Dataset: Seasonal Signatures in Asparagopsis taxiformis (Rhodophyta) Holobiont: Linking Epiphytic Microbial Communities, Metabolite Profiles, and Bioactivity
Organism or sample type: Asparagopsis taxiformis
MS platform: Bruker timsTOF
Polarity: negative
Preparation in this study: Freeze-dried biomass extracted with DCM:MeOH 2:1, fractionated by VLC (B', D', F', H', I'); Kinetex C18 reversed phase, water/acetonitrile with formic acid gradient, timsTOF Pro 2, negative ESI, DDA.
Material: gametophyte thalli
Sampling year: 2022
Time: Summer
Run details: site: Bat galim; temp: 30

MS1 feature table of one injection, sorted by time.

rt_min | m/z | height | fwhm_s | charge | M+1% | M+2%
9.83 | 435.297 | 1.6e3 | 60 | - | - | -
9.83 | 628.462 | 1.5e3 | 7 | - | - | -
9.83 | 421.281 | 1.4e3 | 18 | - | - | -
9.87 | 569.867 | 4.0e3 | 21 | - | - | -
9.87 | 459.349 | 4.0e3 | 11 | - | - | -
9.87 | 503.374 | 3.0e3 | 13 | - | - | -
9.87 | 611.273 | 2.6e3 | 13 | - | - | -
9.87 | 411.170 | 1.5e3 | 30 | - | - | -
9.90 | 305.004 | 3.9e3 | 15 | - | - | -
9.90 | 536.295 | 3.7e3 | 15 | - | - | -
9.90 | 345.016 | 3.1e3 | 13 | - | - | -
9.90 | 448.245 | 2.3e3 | 8 | - | - | -
9.90 | 419.199 | 2.1e3 | 57 | - | - | -
9.90 | 521.328 | 1.9e3 | 9 | - | - | -
9.90 | 703.301 | 1.7e3 | 9 | - | - | -
9.90 | 287.223 | 1.3e3 | 36 | - | - | -
9.90 | 540.272 | 1.1e3 | 7 | - | - | -
9.93 | 593.442 | 3.0e3 | 26 | 1 | 59 | -
9.93 | 595.384 | 1.9e3 | 25 | - | - | -
9.93 | 560.279 | 1.9e3 | 7 | - | - | -
9.93 | 456.270 | 1.6e3 | 13 | - | - | -
9.96 | 563.249 | 1.1e3 | 15 | - | - | -
9.99 | 637.370 | 1.9e3 | 7 | - | - | -
10.02 | 630.477 | 3.8e3 | 9 | - | - | -
10.02 | 417.202 | 2.3e3 | 59 | - | - | -
10.02 | 443.141 | 1.5e3 | 18 | - | - | -
10.05 | 605.408 | 2.4e3 | 9 | - | - | -
10.05 | 720.321 | 2.3e3 | 24 | - | - | -
10.05 | 505.390 | 2.2e3 | 17 | - | - | -
10.15 | 579.391 | 3.3e3 | 11 | - | - | -
10.15 | 507.370 | 2.1e3 | 19 | - | - | -
10.15 | 477.359 | 1.8e3 | 17 | - | - | -
10.18 | 565.376 | 3.8e3 | 11 | - | - | -
10.18 | 491.375 | 1.4e3 | 15 | - | - | -
10.18 | 511.261 | 1.3e3 | 60 | - | - | -
10.21 | 583.882 | 3.9e3 | 21 | - | - | -
10.21 | 564.403 | 2.3e3 | 9 | - | - | -
10.21 | 326.271 | 2.3e3 | 9 | - | - | -
10.21 | 528.427 | 2.2e3 | 11 | - | - | -
10.21 | 574.434 | 1.9e3 | 8 | - | - | -
